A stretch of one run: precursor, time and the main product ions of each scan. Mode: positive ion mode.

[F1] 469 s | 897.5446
437.1933 : 999, 438.1969 : 265, 894.7274 : 136, 895.7302 : 107, 357.2801 : 80, 439.3193 : 51, 507.3052 : 48, 358.2812 : 42

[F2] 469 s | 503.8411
503.8423 : 999, 203.1780 : 424, 494.8326 : 385, 457.3266 : 256, 147.1157 : 247, 495.3393 : 237, 187.1459 : 231, 149.1302 : 205, 199.1465 : 192, 476.8237 : 191, 162.0216 : 181, 450.3077 : 177, 249.1461 : 170, 175.1486 : 165

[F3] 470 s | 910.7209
910.7227 : 999, 437.1936 : 39, 908.7028 : 24, 892.7263 : 16, 438.1917 : 14, 893.7081 : 10, 874.6875 : 8, 414.3267 : 7, 432.3503 : 7, 908.3328 : 6, 525.3085 : 6, 339.2045 : 6, 433.3594 : 6, 907.7155 : 6

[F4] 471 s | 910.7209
910.7217 : 999, 892.7236 : 23, 437.1876 : 16, 908.7051 : 11, 893.7168 : 9, 874.7054 : 8, 136.0761 : 7, 438.1892 : 7, 823.5337 : 6, 437.2565 : 5, 138.0566 : 5

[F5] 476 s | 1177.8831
357.2802 : 999, 358.2822 : 280, 375.2891 : 184, 785.5911 : 141, 786.5936 : 74, 339.2682 : 56, 376.2918 : 41, 359.2844 : 33

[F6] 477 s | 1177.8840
357.2806 : 999, 358.2825 : 296, 375.2892 : 195, 785.5917 : 142, 786.5941 : 74, 339.2683 : 67, 376.2926 : 43, 359.2847 : 32

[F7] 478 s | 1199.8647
415.2834 : 999, 416.2854 : 214, 807.5721 : 138, 433.2927 : 78, 808.5754 : 70

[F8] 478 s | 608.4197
357.2783 : 999, 431.2458 : 412, 449.2570 : 353, 358.2810 : 265, 432.2500 : 144, 413.2354 : 124, 450.2613 : 116, 467.2664 : 88, 247.1705 : 49, 215.1787 : 48, 468.2693 : 45, 261.1841 : 43, 339.2666 : 43, 395.2231 : 40

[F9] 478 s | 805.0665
415.2824 : 999, 357.2787 : 184, 416.2851 : 137, 433.2924 : 87, 608.4193 : 56, 358.2821 : 49, 608.9209 : 49, 413.2654 : 32

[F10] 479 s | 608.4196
357.2787 : 999, 431.2466 : 519, 449.2565 : 464, 358.2815 : 297, 432.2476 : 174, 467.2695 : 167, 450.2614 : 157, 413.2370 : 109, 359.2834 : 67, 275.2019 : 55, 339.2660 : 52, 247.1683 : 50, 161.1317 : 50, 221.1535 : 50

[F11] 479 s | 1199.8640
415.2831 : 999, 416.2856 : 213, 807.5723 : 158, 433.2924 : 86, 808.5757 : 67, 417.2876 : 33

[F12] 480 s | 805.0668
415.2826 : 999, 357.2785 : 195, 416.2855 : 146, 433.2923 : 81, 358.2820 : 63, 608.4191 : 54, 608.9211 : 48, 413.2654 : 42

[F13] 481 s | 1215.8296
823.5369 : 999, 824.5374 : 507, 825.5443 : 228, 826.5507 : 72, 431.2534 : 64, 357.2830 : 51, 821.5188 : 50, 449.2572 : 45, 825.3967 : 38, 1012.6384 : 36, 415.2931 : 34, 822.5157 : 32, 918.4988 : 31, 610.2611 : 30

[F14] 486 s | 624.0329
622.0281 : 999, 540.0050 : 116, 558.0168 : 56, 477.9897 : 50

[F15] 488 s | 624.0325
622.0284 : 999, 540.0045 : 110, 477.9872 : 54, 558.0139 : 45, 624.0298 : 32

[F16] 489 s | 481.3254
481.3240 : 999, 184.0746 : 322, 307.2817 : 147, 299.2543 : 137, 114.0667 : 106, 408.2275 : 106, 437.2547 : 106, 469.0160 : 102, 306.2741 : 101, 261.1927 : 98, 151.1126 : 93, 214.9170 : 92, 220.1654 : 92, 285.2375 : 90

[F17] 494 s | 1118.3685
644.0095 : 999, 497.3633 : 575, 498.3630 : 195, 645.0125 : 177, 942.0150 : 119, 138.0528 : 95, 129.0987 : 92, 136.0786 : 91, 646.0037 : 89, 1111.5569 : 83, 620.3078 : 79, 574.6416 : 75, 822.6268 : 71, 794.4457 : 69

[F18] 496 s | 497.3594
497.3572 : 999, 184.0734 : 761, 495.3241 : 226, 494.3204 : 224, 495.8337 : 201, 477.3262 : 195, 478.3132 : 193, 104.1050 : 183, 135.1168 : 172, 195.0013 : 172, 459.8309 : 172, 124.9958 : 162, 469.3212 : 162, 463.2973 : 160

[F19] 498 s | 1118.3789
644.0109 : 999, 497.3586 : 359, 645.0223 : 259, 498.3614 : 158, 138.0504 : 90, 646.0170 : 81, 917.4582 : 81, 227.1779 : 75, 499.3633 : 74, 516.3610 : 69, 284.2033 : 62, 617.1047 : 60, 341.1737 : 58, 786.1260 : 58

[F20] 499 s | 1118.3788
644.0127 : 999, 497.3600 : 437, 498.3600 : 163, 645.0107 : 139, 499.3682 : 97, 589.8306 : 87, 622.0339 : 87, 603.8185 : 86, 851.6879 : 82, 745.0334 : 78, 708.4193 : 77, 369.1865 : 76, 778.4166 : 75, 518.1399 : 74

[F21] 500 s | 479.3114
479.3125 : 999, 184.0729 : 157, 306.2784 : 100, 104.1042 : 66, 124.9983 : 63, 149.0927 : 62, 166.0627 : 51, 338.2772 : 47, 107.0863 : 45, 392.9944 : 43, 337.2719 : 43, 159.1200 : 40, 231.1752 : 40, 203.1779 : 37

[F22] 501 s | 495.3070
495.3052 : 999, 395.3307 : 137, 184.0729 : 116, 493.2924 : 76, 293.0616 : 69, 149.0923 : 65, 299.2504 : 64, 367.0707 : 63, 439.3173 : 63, 421.3075 : 57, 447.7848 : 53, 412.3069 : 52, 246.1348 : 52, 466.2876 : 52

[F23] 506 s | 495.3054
495.3073 : 999, 297.1847 : 269, 184.0743 : 250, 493.2962 : 227, 459.8271 : 212, 485.2961 : 167, 468.8268 : 149, 149.1276 : 147, 409.0922 : 140, 478.3346 : 137, 424.7899 : 132, 450.8150 : 132, 411.3253 : 125, 451.3204 : 125

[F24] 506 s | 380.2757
380.2782 : 999, 331.2164 : 271, 313.2012 : 238, 123.0827 : 195, 212.9026 : 178, 242.0675 : 178, 340.1667 : 174, 159.1181 : 169, 208.8996 : 164, 313.1462 : 164, 109.0991 : 162, 260.0957 : 162, 133.0953 : 159, 120.0916 : 157

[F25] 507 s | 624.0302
622.0284 : 999, 540.0050 : 125, 477.9875 : 51, 558.0159 : 49, 475.9935 : 37, 393.9706 : 36, 624.0350 : 31

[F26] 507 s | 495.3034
495.3036 : 999, 459.8238 : 471, 184.0720 : 402, 486.8366 : 355, 478.3322 : 269, 94.0706 : 210, 460.8240 : 207, 330.9651 : 192, 487.3636 : 192, 381.2171 : 190, 485.3049 : 190, 235.1415 : 183, 124.0939 : 178, 456.2980 : 178

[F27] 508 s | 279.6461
184.0725 : 999, 104.1055 : 549, 136.9299 : 456, 112.9896 : 445, 198.9683 : 296, 180.9569 : 291, 162.9439 : 235, 125.0005 : 227, 154.9382 : 203, 240.0327 : 155, 153.0219 : 149, 254.9908 : 138, 131.0028 : 129, 192.9586 : 123

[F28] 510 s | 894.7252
894.7263 : 999, 453.2913 : 162, 892.7011 : 101, 622.0458 : 55, 432.3587 : 54, 876.7172 : 48, 626.8474 : 47, 725.2833 : 47, 104.1104 : 46, 183.1580 : 45, 565.6690 : 45, 445.1900 : 45, 687.3260 : 45, 203.1721 : 44

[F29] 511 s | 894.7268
894.7250 : 999, 453.2950 : 167, 454.2872 : 150, 586.2625 : 79, 138.0684 : 71, 467.3560 : 68, 889.8466 : 65, 763.0452 : 63, 718.4253 : 63, 381.1785 : 61, 648.7000 : 61, 264.1278 : 60, 489.1667 : 56, 207.8884 : 55

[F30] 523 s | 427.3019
427.3032 : 999, 115.0389 : 284, 382.3021 : 270, 133.0999 : 219, 171.1258 : 203, 175.1464 : 180, 121.0995 : 167, 177.1631 : 150, 219.1701 : 144, 163.1506 : 137, 221.1794 : 134, 302.2415 : 131, 174.1389 : 129, 112.0625 : 126

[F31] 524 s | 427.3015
427.3026 : 999, 159.1146 : 265, 147.1140 : 240, 382.3087 : 233, 409.3426 : 233, 119.0837 : 222, 425.3616 : 208, 177.1638 : 187, 143.0823 : 181, 175.1492 : 179, 203.1792 : 176, 365.1973 : 169, 105.0691 : 166, 107.0880 : 161

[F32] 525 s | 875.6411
875.6493 : 999, 459.2505 : 220, 518.3154 : 196, 104.1035 : 172, 129.1006 : 156, 616.2841 : 143, 369.2131 : 141, 430.1519 : 126, 676.2735 : 126, 183.0854 : 120, 647.3374 : 114, 873.6212 : 113, 183.1446 : 112, 479.3088 : 110

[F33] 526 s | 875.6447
875.6464 : 999, 518.3176 : 108, 817.8443 : 106, 872.5020 : 106, 104.1041 : 104, 716.4510 : 104, 836.5270 : 104, 665.2892 : 96, 794.1818 : 96, 409.1933 : 91, 695.0074 : 91, 211.0975 : 89, 330.1217 : 89, 435.1651 : 89

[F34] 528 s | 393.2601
393.2618 : 999, 369.1971 : 414, 351.1808 : 290, 325.2026 : 167, 353.1992 : 158, 307.1856 : 149, 236.9488 : 142, 258.9717 : 133, 138.0272 : 126, 147.1141 : 124, 284.9284 : 124, 147.0787 : 122, 149.0226 : 122, 188.0739 : 122

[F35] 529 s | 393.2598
393.2585 : 999, 369.1939 : 199, 370.1989 : 176, 311.1874 : 133, 162.1146 : 128, 171.1180 : 125, 196.9147 : 109, 311.1265 : 109, 262.9130 : 107, 288.1556 : 107, 313.9456 : 107, 339.8952 : 107, 369.9857 : 107, 199.1553 : 106

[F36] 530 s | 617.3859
617.3851 : 999, 277.0833 : 289, 540.0048 : 135, 455.9898 : 124, 558.0173 : 104, 525.3306 : 88, 475.9956 : 84, 526.3369 : 84, 269.9272 : 79, 413.9807 : 63, 518.4316 : 61, 546.4421 : 57, 393.9699 : 56, 351.9551 : 55

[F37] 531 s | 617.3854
617.3798 : 999, 277.0884 : 572, 525.3361 : 345, 540.0049 : 310, 317.1800 : 132, 393.9620 : 127, 331.9521 : 126, 247.1317 : 111, 477.9865 : 107, 602.0276 : 107, 173.0212 : 105, 276.9027 : 97, 526.3467 : 93, 331.2259 : 91

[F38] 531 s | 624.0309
622.0282 : 999, 540.0042 : 119, 477.9893 : 50, 558.0147 : 44, 475.9922 : 32, 624.0298 : 31

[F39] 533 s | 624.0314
622.0288 : 999, 540.0055 : 118, 477.9901 : 49, 558.0148 : 44, 393.9704 : 37, 475.9913 : 34

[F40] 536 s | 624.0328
622.0284 : 999, 540.0046 : 154, 477.9880 : 63, 558.0154 : 41, 393.9699 : 39

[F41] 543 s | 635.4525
337.2035 : 999, 355.2140 : 460, 338.2068 : 174, 356.2147 : 117, 226.0726 : 84, 339.1926 : 57, 352.1860 : 55, 295.1844 : 55, 340.1963 : 50, 243.0905 : 48, 109.0276 : 48, 357.2165 : 45, 341.2049 : 42, 353.2363 : 41

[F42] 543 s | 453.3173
453.3176 : 999, 151.0759 : 95, 337.2056 : 81, 119.0840 : 71, 137.0610 : 68, 361.2662 : 61, 134.1099 : 59, 175.1454 : 56, 251.1371 : 56, 177.1638 : 55, 362.2784 : 52, 235.0654 : 51, 146.9870 : 50, 162.1071 : 50

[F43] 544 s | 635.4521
355.2119 : 999, 337.2041 : 921, 356.2184 : 320, 339.1891 : 220, 338.2045 : 200, 98.9823 : 166, 226.0707 : 166, 317.0735 : 121, 148.0021 : 119, 281.0401 : 111, 317.2152 : 110, 577.5168 : 110, 489.4970 : 108, 137.0810 : 107

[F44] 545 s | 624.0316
622.0294 : 999, 540.0067 : 120, 558.0165 : 46, 477.9875 : 45, 475.9938 : 39, 393.9703 : 39

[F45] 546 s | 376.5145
151.0750 : 999, 337.2047 : 599, 355.2151 : 348, 319.1941 : 268, 105.0661 : 187, 191.1065 : 185, 123.0785 : 184, 161.1331 : 180, 295.1933 : 168, 152.0787 : 163, 338.2145 : 158, 351.1880 : 152, 331.2119 : 151, 211.9602 : 137

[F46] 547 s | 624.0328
622.0290 : 999, 540.0045 : 131, 477.9899 : 50, 558.0151 : 47

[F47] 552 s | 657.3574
207.0046 : 999, 317.0625 : 487, 173.0215 : 438, 281.0418 : 390, 243.0267 : 379, 155.0108 : 251, 98.9818 : 244, 109.0275 : 229, 225.0114 : 215, 655.3079 : 185, 140.9925 : 171, 171.0076 : 161, 127.0420 : 156, 523.1736 : 147

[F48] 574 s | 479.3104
479.3117 : 999, 191.0468 : 137, 245.0805 : 137, 169.0028 : 131, 184.0938 : 128, 221.1675 : 128, 237.1228 : 121, 319.0432 : 121, 296.1321 : 119, 321.0382 : 117, 136.9644 : 114, 237.0375 : 114, 416.7434 : 114, 155.0102 : 112

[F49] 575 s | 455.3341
455.3341 : 999, 115.0353 : 234, 177.1623 : 165, 161.1334 : 102, 363.2866 : 101, 145.0976 : 94, 133.1017 : 89, 175.1450 : 89, 187.1450 : 80, 193.0850 : 80, 159.1125 : 76, 203.1788 : 75, 189.1605 : 69, 245.1473 : 68

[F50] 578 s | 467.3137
467.3104 : 999, 294.3153 : 697, 317.2462 : 278, 339.2243 : 268, 321.2216 : 175, 201.1632 : 163, 295.3115 : 150, 312.3274 : 147, 425.2948 : 137, 357.2384 : 134, 448.2944 : 133, 392.2958 : 124, 257.2035 : 112, 317.1974 : 112

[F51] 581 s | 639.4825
339.2197 : 999, 357.2299 : 955, 375.2410 : 559, 321.2087 : 447, 340.2230 : 270, 639.4863 : 251, 358.2342 : 203, 576.3110 : 126, 376.2479 : 113, 322.2125 : 92, 594.3442 : 91, 577.3264 : 86, 341.2169 : 73, 355.2104 : 68

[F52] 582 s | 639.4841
339.2206 : 999, 357.2295 : 996, 340.2237 : 412, 639.4833 : 390, 321.2094 : 368, 375.2418 : 335, 358.2325 : 291, 322.2090 : 161, 576.3148 : 121, 359.2233 : 86, 577.3251 : 81, 341.2237 : 77, 558.3109 : 69, 594.3281 : 64

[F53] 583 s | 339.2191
321.2082 : 999, 339.2203 : 995, 322.2128 : 470, 313.2097 : 177, 154.0750 : 142, 287.1362 : 142, 155.0920 : 138, 195.1064 : 132, 98.1247 : 130, 135.1200 : 130, 133.0977 : 128, 330.1873 : 128, 321.1547 : 126, 157.0136 : 124

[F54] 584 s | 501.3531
501.3509 : 999, 499.3358 : 336, 216.1616 : 100, 339.2221 : 100, 470.3537 : 97, 323.9462 : 95, 499.3777 : 95, 139.1063 : 91, 350.6564 : 91, 478.1458 : 91, 145.0078 : 86, 173.0945 : 86, 344.2904 : 83, 480.3329 : 82

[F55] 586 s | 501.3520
501.3530 : 999, 499.3239 : 397, 131.0022 : 207, 176.0371 : 190, 121.1015 : 188, 383.0694 : 157, 323.1159 : 148, 276.8864 : 144, 351.1711 : 142, 294.2144 : 140, 397.1811 : 136, 416.2100 : 130, 443.3278 : 128, 107.0776 : 127

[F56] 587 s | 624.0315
622.0286 : 999, 540.0060 : 162, 477.9906 : 59, 558.0168 : 52, 475.9939 : 34, 393.9683 : 33

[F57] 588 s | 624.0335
622.0287 : 999, 540.0056 : 129, 477.9879 : 53, 475.9947 : 44, 558.0157 : 40, 393.9703 : 34

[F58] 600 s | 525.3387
525.3400 : 999, 466.3328 : 159, 465.3329 : 143, 487.1353 : 143, 501.0616 : 136, 404.4004 : 135, 226.0573 : 128, 412.4363 : 126, 385.2950 : 124, 493.5298 : 124, 334.0720 : 117, 192.9580 : 116, 508.2507 : 116, 436.1910 : 112

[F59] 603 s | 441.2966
441.2954 : 999, 135.1161 : 316, 177.1634 : 247, 145.0974 : 221, 355.2139 : 215, 189.1668 : 193, 175.1457 : 175, 337.1906 : 171, 149.1319 : 161, 195.8745 : 161, 191.1432 : 155, 425.3442 : 151, 291.1432 : 149, 185.1431 : 143

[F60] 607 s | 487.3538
487.3551 : 999, 280.9379 : 140, 367.1953 : 140, 433.2447 : 132, 195.1036 : 128, 341.8501 : 128, 393.2321 : 128, 131.0893 : 126, 138.9858 : 124, 355.2101 : 120, 181.0095 : 118, 291.0166 : 118, 297.0681 : 118, 319.1996 : 118

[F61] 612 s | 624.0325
622.0292 : 999, 540.0074 : 118, 477.9874 : 71, 558.0148 : 47, 624.0335 : 37, 393.9722 : 33, 455.9862 : 32

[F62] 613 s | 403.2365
188.1067 : 999, 228.1357 : 729, 373.1906 : 724, 403.2379 : 612, 174.0905 : 539, 388.2121 : 342, 202.1236 : 319, 214.1207 : 229, 213.1178 : 222, 173.0815 : 200, 374.1917 : 196, 159.1153 : 184, 332.1559 : 176, 189.1098 : 173

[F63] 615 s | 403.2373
373.1895 : 999, 403.2369 : 807, 188.1054 : 793, 202.1242 : 642, 228.1376 : 578, 174.0893 : 461, 374.1954 : 453, 387.2043 : 434, 213.1128 : 428, 388.2147 : 313, 372.1846 : 291, 173.0823 : 263, 360.1770 : 262, 359.1706 : 198

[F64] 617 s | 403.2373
373.1893 : 999, 228.1395 : 874, 188.1055 : 808, 213.1151 : 786, 202.1246 : 549, 403.2391 : 538, 174.0924 : 514, 347.1783 : 494, 388.2103 : 444, 173.0822 : 386, 387.2068 : 340, 372.1870 : 330, 189.1143 : 292, 198.1073 : 222

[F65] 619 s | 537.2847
537.2845 : 999, 509.2870 : 371, 437.2787 : 217, 510.2999 : 184, 449.2331 : 157, 511.2863 : 130, 493.2126 : 128, 453.1109 : 114, 466.3088 : 112, 355.3716 : 109, 431.7422 : 108, 495.3211 : 102, 254.9994 : 96, 382.4149 : 95

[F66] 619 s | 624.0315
622.0291 : 999, 540.0051 : 132, 558.0148 : 59, 477.9884 : 55, 393.9711 : 32

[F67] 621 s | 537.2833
537.2869 : 999, 509.2836 : 382, 510.3084 : 145, 285.1723 : 134, 437.2639 : 130, 438.2638 : 119, 268.1627 : 118, 535.4163 : 113, 522.2570 : 94, 535.3242 : 90, 392.4351 : 88, 464.6769 : 87, 523.2658 : 84, 422.2259 : 82

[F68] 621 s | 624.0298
622.0284 : 999, 540.0055 : 138, 558.0146 : 69, 477.9882 : 51, 393.9717 : 40, 624.0314 : 38, 475.9924 : 35, 455.9870 : 31

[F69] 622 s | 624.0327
622.0294 : 999, 540.0043 : 136, 477.9885 : 48, 558.0176 : 44

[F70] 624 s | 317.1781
317.1783 : 999, 110.9715 : 197, 128.9833 : 132, 185.0493 : 126, 119.0168 : 122, 217.0770 : 121, 97.9668 : 116, 315.1590 : 108, 297.1334 : 103, 138.0216 : 100, 261.1109 : 96, 219.1212 : 92, 185.0916 : 87, 104.9974 : 86

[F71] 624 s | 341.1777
341.1796 : 999, 317.1756 : 503, 318.1783 : 193, 309.1592 : 192, 107.0837 : 180, 301.2004 : 177, 335.1871 : 172, 232.0481 : 148, 203.1801 : 140, 211.0605 : 135, 223.0624 : 133, 93.0727 : 118, 148.9722 : 116, 258.0788 : 116

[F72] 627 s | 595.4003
317.1781 : 999, 335.1886 : 388, 318.1823 : 163, 336.1914 : 108, 341.1772 : 55, 465.2657 : 55, 466.2665 : 51, 549.3378 : 50, 497.3146 : 41, 337.1869 : 39, 149.1325 : 38, 319.1839 : 36, 342.1758 : 36, 467.2810 : 36

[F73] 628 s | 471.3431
471.3380 : 999, 317.1779 : 212, 335.1861 : 191, 341.1790 : 178, 321.2800 : 177, 456.2702 : 161, 259.0325 : 122, 457.2765 : 102, 164.7991 : 97, 398.2365 : 97, 402.8249 : 93, 328.1184 : 90, 285.1467 : 88, 395.2238 : 88

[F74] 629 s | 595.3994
317.1783 : 999, 335.1894 : 517, 318.1805 : 272, 336.1892 : 106, 467.2790 : 81, 301.2005 : 71, 341.1794 : 50, 469.2765 : 38, 514.3234 : 35, 319.1730 : 34, 302.1890 : 33, 321.1787 : 32, 97.9671 : 31, 323.1873 : 30

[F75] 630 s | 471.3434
471.3409 : 999, 321.2714 : 264, 331.0666 : 167, 313.1989 : 151, 317.1742 : 143, 456.2739 : 124, 328.2212 : 123, 335.1956 : 123, 403.1866 : 120, 405.2250 : 103, 412.2461 : 100, 121.0982 : 97, 131.0027 : 94, 209.1356 : 93

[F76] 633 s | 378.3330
378.3296 : 999, 317.1779 : 412, 331.2212 : 191, 113.9753 : 175, 203.1437 : 120, 330.9689 : 116, 270.1782 : 113, 271.9312 : 113, 216.0592 : 109, 131.0005 : 106, 254.9073 : 106, 161.1355 : 104, 183.0125 : 104, 202.0378 : 102

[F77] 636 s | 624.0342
622.0289 : 999, 540.0038 : 139, 477.9890 : 47, 558.0167 : 42, 475.9914 : 33

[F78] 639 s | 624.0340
622.0286 : 999, 540.0067 : 125, 477.9897 : 56, 558.0172 : 41, 393.9692 : 34, 455.9895 : 33

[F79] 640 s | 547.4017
311.1884 : 999, 329.2007 : 338, 293.1772 : 313, 430.9238 : 153, 413.1963 : 151, 545.3824 : 145, 336.0280 : 128, 163.1501 : 121, 222.9470 : 119, 121.0970 : 116, 284.8979 : 116, 339.0482 : 113, 313.2046 : 111, 483.2685 : 101

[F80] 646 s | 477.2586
477.2602 : 999, 363.1714 : 310, 299.0026 : 187, 258.9909 : 170, 327.2178 : 170, 234.0534 : 166, 239.9513 : 166, 300.9743 : 161, 403.2405 : 159, 373.8855 : 151, 177.9673 : 147, 355.1242 : 147, 391.1355 : 147, 401.7233 : 142

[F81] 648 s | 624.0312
622.0283 : 999, 540.0056 : 123, 477.9883 : 57, 558.0153 : 45, 624.0310 : 34

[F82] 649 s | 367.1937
367.1931 : 999, 317.1995 : 231, 299.1860 : 191, 281.1780 : 176, 271.1017 : 127, 277.1090 : 117, 191.0404 : 107, 115.9814 : 101, 346.2364 : 97, 165.0215 : 94, 97.9717 : 90, 139.1228 : 90, 192.0468 : 89, 232.9344 : 83

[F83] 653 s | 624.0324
622.0291 : 999, 540.0062 : 137, 477.9885 : 45, 558.0153 : 43

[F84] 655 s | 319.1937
319.1931 : 999, 110.9753 : 139, 189.1620 : 126, 107.0837 : 123, 119.0818 : 123, 133.1038 : 111, 147.1173 : 110, 154.0257 : 108, 165.1254 : 102, 190.0468 : 101, 317.1797 : 100, 263.1335 : 94, 303.2098 : 93, 279.1315 : 92

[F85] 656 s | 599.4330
337.2048 : 999, 319.1941 : 816, 338.2082 : 182, 320.1969 : 166, 355.2154 : 96, 339.2105 : 47

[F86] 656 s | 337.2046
319.1919 : 999, 337.2039 : 839, 170.9942 : 577, 189.0057 : 511, 182.9950 : 450, 199.0276 : 399, 174.9905 : 395, 153.0205 : 361, 185.0102 : 330, 184.9866 : 318, 199.0041 : 311, 225.0422 : 310, 153.0000 : 302, 157.0159 : 267

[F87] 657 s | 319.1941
319.1931 : 999, 110.9731 : 111, 97.9656 : 80, 147.1203 : 70, 192.1294 : 60, 153.0166 : 57, 109.1014 : 55, 189.1655 : 54, 119.0167 : 47, 263.1372 : 45, 296.1224 : 44, 303.2186 : 40, 284.1326 : 40, 299.2022 : 38

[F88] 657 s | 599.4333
337.2047 : 999, 319.1942 : 859, 338.2071 : 267, 320.1968 : 166, 355.2156 : 94, 356.2180 : 34, 321.2275 : 31

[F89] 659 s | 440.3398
337.2034 : 999, 319.1943 : 851, 338.2075 : 181, 320.1966 : 147, 355.2157 : 146, 107.0838 : 75, 263.2399 : 63, 105.0688 : 60, 109.0996 : 58, 351.1786 : 57, 135.1142 : 50, 133.1015 : 49, 163.1476 : 49, 341.1898 : 49

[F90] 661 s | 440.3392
337.2046 : 999, 319.1935 : 798, 320.1961 : 238, 338.2057 : 225, 355.2170 : 102, 175.1496 : 94, 323.1778 : 55, 190.0440 : 52, 337.2769 : 51, 97.0995 : 49, 201.1637 : 49, 339.2134 : 47, 321.2021 : 46, 135.1154 : 46

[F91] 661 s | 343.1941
337.2042 : 999, 319.1943 : 921, 320.1992 : 229, 321.2263 : 174, 341.1956 : 164, 343.1930 : 155, 338.2070 : 143, 303.2164 : 109, 239.0971 : 102, 339.2099 : 101, 227.1297 : 93, 105.0709 : 84, 304.2187 : 84, 221.0862 : 81

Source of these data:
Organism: Mus musculus
Instrument: maXis
Preparation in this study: Aqueous and organic extraction fractions; LC-MS on a Bruker maXis QTOF.
Material: stool
Extract: aqueous
Dataset: Mouse dataset
Accession: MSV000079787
